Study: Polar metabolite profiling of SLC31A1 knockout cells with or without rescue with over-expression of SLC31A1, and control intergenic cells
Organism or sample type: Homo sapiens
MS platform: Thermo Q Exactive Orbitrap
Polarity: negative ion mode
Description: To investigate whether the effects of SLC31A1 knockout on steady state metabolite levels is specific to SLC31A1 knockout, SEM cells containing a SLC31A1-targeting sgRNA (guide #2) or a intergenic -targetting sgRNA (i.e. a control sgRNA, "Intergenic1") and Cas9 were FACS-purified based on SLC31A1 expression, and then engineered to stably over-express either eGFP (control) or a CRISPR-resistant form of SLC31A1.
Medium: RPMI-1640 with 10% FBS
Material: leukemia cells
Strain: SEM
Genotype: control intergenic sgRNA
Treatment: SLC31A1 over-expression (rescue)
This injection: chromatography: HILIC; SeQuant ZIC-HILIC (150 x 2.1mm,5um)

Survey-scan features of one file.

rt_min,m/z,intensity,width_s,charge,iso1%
8.35,495.892,1.0e6,8,-,-
8.35,641.015,7.2e5,8,1,32
8.35,91.030,6.9e5,14,-,-
8.35,627.944,5.9e5,5,-,-
8.35,244.987,5.5e5,5,-,-
8.35,305.051,4.8e5,4,-,-
8.37,395.175,5.3e5,6,-,-
8.37,394.923,4.8e5,8,-,-
8.38,309.053,2.5e6,13,-,-
8.38,346.078,5.9e5,6,-,-
8.38,303.052,5.8e5,21,-,-
8.38,305.024,4.9e5,14,-,-
8.40,277.943,5.1e6,3,-,-
8.40,245.971,4.5e6,3,-,-
8.40,249.042,4.5e6,7,-,-
8.40,321.985,4.0e6,3,-,-
8.40,277.995,4.0e6,3,-,-
8.40,303.974,3.8e6,3,-,-
8.40,275.979,3.6e6,4,-,-
8.40,122.991,3.5e6,6,-,-
8.40,416.947,3.3e6,3,-,-
8.40,410.959,3.1e6,3,1,18
8.40,273.976,3.1e6,3,-,-
8.40,362.993,3.1e6,3,1,16
8.40,98.743,3.0e6,6,-,-
8.40,275.013,2.9e6,3,-,-
8.40,393.981,2.8e6,3,-,-
8.40,625.949,2.7e6,3,-,-
8.40,110.991,2.6e6,5,-,-
8.40,261.980,2.3e6,4,-,-
8.40,274.000,2.0e6,4,-,-
8.40,606.053,1.9e6,3,-,-
8.40,593.960,1.8e6,3,1,15
8.40,398.956,1.8e6,3,-,-
8.40,379.007,1.7e6,6,-,-
8.40,422.996,1.6e6,4,-,-
8.40,394.756,1.6e6,5,-,-
8.40,301.011,1.5e6,4,-,-
8.40,261.948,1.5e6,4,-,-
8.40,641.944,1.4e6,5,-,-
8.40,248.046,1.3e6,3,-,-
8.40,333.027,1.2e6,3,-,-
8.40,365.975,1.2e6,4,-,-
8.40,228.012,1.1e6,4,-,-
8.40,148.052,1.1e6,14,-,-
8.40,420.956,1.0e6,4,-,-
8.40,132.057,9.9e5,11,-,-
8.40,178.992,9.8e5,25,-,-
8.40,345.001,9.3e5,5,-,-
8.40,492.931,9.1e5,6,-,-
8.40,261.966,8.5e5,5,-,-
8.40,392.986,7.4e5,6,-,-
8.40,592.939,7.3e5,5,-,-
8.40,432.992,7.2e5,5,-,-
8.40,148.994,6.9e5,37,-,-
8.40,130.041,6.6e5,6,-,-
8.40,242.982,6.4e5,3,-,-
8.40,349.979,6.2e5,6,-,-
8.40,227.004,5.8e5,4,-,-
8.40,232.973,5.7e5,3,-,-
8.40,333.018,5.6e5,6,-,-
8.40,289.029,4.9e5,3,-,-
8.43,316.990,4.7e6,10,1,17
8.43,338.077,2.8e6,6,-,-
8.43,244.027,2.0e6,6,-,-
8.43,341.018,1.9e6,11,-,-
8.43,248.973,1.4e6,11,-,-
8.43,329.072,1.2e6,11,-,-
8.43,185.969,1.0e6,10,-,-
8.46,313.023,2.7e6,10,1,9
8.46,307.066,1.1e6,11,-,-
8.46,664.117,6.1e5,14,-,-
8.48,75.009,3.7e6,17,-,-
8.48,327.057,2.2e6,11,-,-
8.48,271.067,2.2e6,9,-,-
8.48,193.815,8.7e5,10,-,-
8.48,349.038,7.2e5,10,-,-
8.48,293.049,6.9e5,9,-,-
8.48,192.988,6.5e5,10,-,-
8.48,343.034,5.4e5,10,-,-
8.51,132.900,3.4e6,27,-,-
8.51,135.035,3.1e6,13,-,-
8.51,279.036,3.0e6,10,-,-
8.51,426.937,3.0e6,3,-,-
8.51,308.981,2.3e6,3,-,-
8.51,201.802,2.1e6,16,-,-
8.51,299.062,1.5e6,8,-,-
8.51,134.988,1.0e6,11,-,-
8.51,138.890,9.7e5,13,-,-
8.51,101.005,9.5e5,6,-,-
8.51,278.928,8.3e5,7,-,-
8.51,357.030,7.5e5,10,-,-
8.51,393.983,7.3e5,7,-,-
8.51,198.808,6.0e5,10,-,-
8.51,422.080,5.4e5,8,-,-
8.51,319.028,4.8e5,5,-,-
8.54,363.974,2.7e6,8,1,17
8.54,135.034,2.3e6,13,-,-
8.54,291.053,1.8e6,6,-,-
8.54,365.053,1.3e6,6,-,-
8.54,163.032,1.0e6,10,-,-
8.54,248.046,8.9e5,7,-,-
8.54,272.022,7.9e5,6,-,-
8.54,322.014,7.0e5,11,-,-
8.54,233.011,5.7e5,5,-,-
8.56,335.979,1.5e6,10,-,-
8.56,262.062,1.1e6,8,-,-
8.56,423.076,9.0e5,8,-,-
8.56,295.886,5.2e5,8,-,-
8.56,295.047,4.9e6,7,1,12
8.56,323.042,3.6e6,6,1,10
8.56,233.047,3.4e6,7,-,-
8.56,203.037,2.2e6,6,-,-
8.56,380.986,2.0e6,11,-,-
8.56,247.027,1.4e6,6,-,-
8.56,382.030,1.3e6,6,-,-
8.56,322.046,9.2e5,6,-,-
8.56,413.037,8.2e5,6,-,-
8.56,245.947,6.4e5,8,-,-
8.56,112.999,6.2e5,16,-,-
8.56,547.961,6.1e5,11,-,-
8.56,451.070,5.8e5,6,-,-
8.56,262.037,5.4e5,5,-,-
8.56,364.042,5.1e5,6,-,-
8.58,304.036,4.7e6,7,-,-
8.58,625.949,2.5e6,3,-,-
8.58,294.051,1.3e6,6,-,-
8.58,232.051,1.1e6,6,-,-
8.58,261.042,7.2e5,7,-,-
8.59,383.026,2.6e6,6,-,-
8.59,161.026,1.9e6,17,-,-
8.59,293.032,8.9e5,6,-,-
8.59,325.058,8.7e5,21,-,-
8.59,334.991,6.6e5,6,-,-
8.59,380.015,5.1e5,7,-,-
8.61,410.025,8.7e5,8,-,-
8.61,381.010,7.3e5,6,-,-
8.61,322.083,6.6e5,5,-,-
8.61,506.981,6.2e5,8,-,-
8.62,269.014,5.0e6,7,-,-
8.62,316.981,5.0e6,7,-,-
8.62,238.007,5.0e6,7,-,-
8.62,323.079,3.5e6,5,1,9
8.62,351.074,2.7e6,7,1,14
8.62,104.007,2.3e6,16,-,-
8.62,275.021,2.1e6,6,-,-
8.62,135.025,2.0e6,5,-,-
8.62,411.021,1.9e6,7,-,-
8.62,315.984,1.7e6,6,-,-
8.62,334.058,1.3e6,7,-,-
8.62,268.017,1.3e6,7,-,-
8.62,229.035,1.2e6,5,-,-
8.62,240.003,1.1e6,6,-,-
8.62,362.986,1.1e6,6,-,-
8.62,202.055,1.0e6,6,-,-
8.62,199.036,8.0e5,10,-,-
8.62,317.980,7.7e5,6,-,-
8.62,346.991,7.5e5,7,-,-
8.62,362.054,7.3e5,10,-,-
8.62,394.008,6.6e5,10,-,-
8.62,277.056,5.9e5,7,-,-
8.62,189.040,5.9e5,13,-,-
8.62,267.998,5.2e5,6,-,-
8.62,118.015,5.2e5,14,-,-
8.62,426.954,5.0e5,6,-,-
8.62,220.993,4.9e5,17,-,-
8.64,283.987,8.8e5,17,1,6
8.64,345.976,5.0e5,10,-,-
8.64,213.981,3.9e6,27,-,-
8.64,101.024,3.6e6,13,-,-
8.64,266.002,3.2e6,8,-,-
8.64,160.025,2.8e6,14,-,-
8.64,235.991,2.5e6,10,-,-
8.64,330.919,2.4e6,14,-,-
8.64,546.958,1.9e6,12,-,-
8.64,189.021,1.9e6,14,-,-
8.64,179.056,1.6e6,10,-,-
8.64,217.083,1.3e6,10,-,-
8.64,159.010,1.3e6,16,-,-
8.64,321.063,1.0e6,9,-,-
8.64,262.056,1.0e6,8,-,-
8.64,242.103,1.0e6,14,-,-
8.64,170.833,9.8e5,19,-,-
8.64,172.842,9.6e5,19,-,-
8.64,156.030,8.5e5,11,-,-
8.64,130.014,7.3e5,16,-,-
8.64,329.922,7.0e5,13,-,-
8.64,241.000,6.9e5,9,-,-
8.64,232.046,6.7e5,5,-,-
8.64,217.035,6.7e5,19,-,-
8.64,311.006,5.7e5,8,-,-
8.64,283.010,5.5e5,8,-,-
8.64,119.035,5.0e5,16,-,-
8.64,420.955,4.8e5,16,1,41
8.66,314.965,3.2e6,10,1,15
8.66,290.088,2.4e6,8,1,20
8.67,153.868,4.9e6,22,-,-
8.67,92.928,4.7e6,16,-,-
8.67,344.976,4.3e6,8,-,-
8.67,94.925,3.4e6,16,-,-
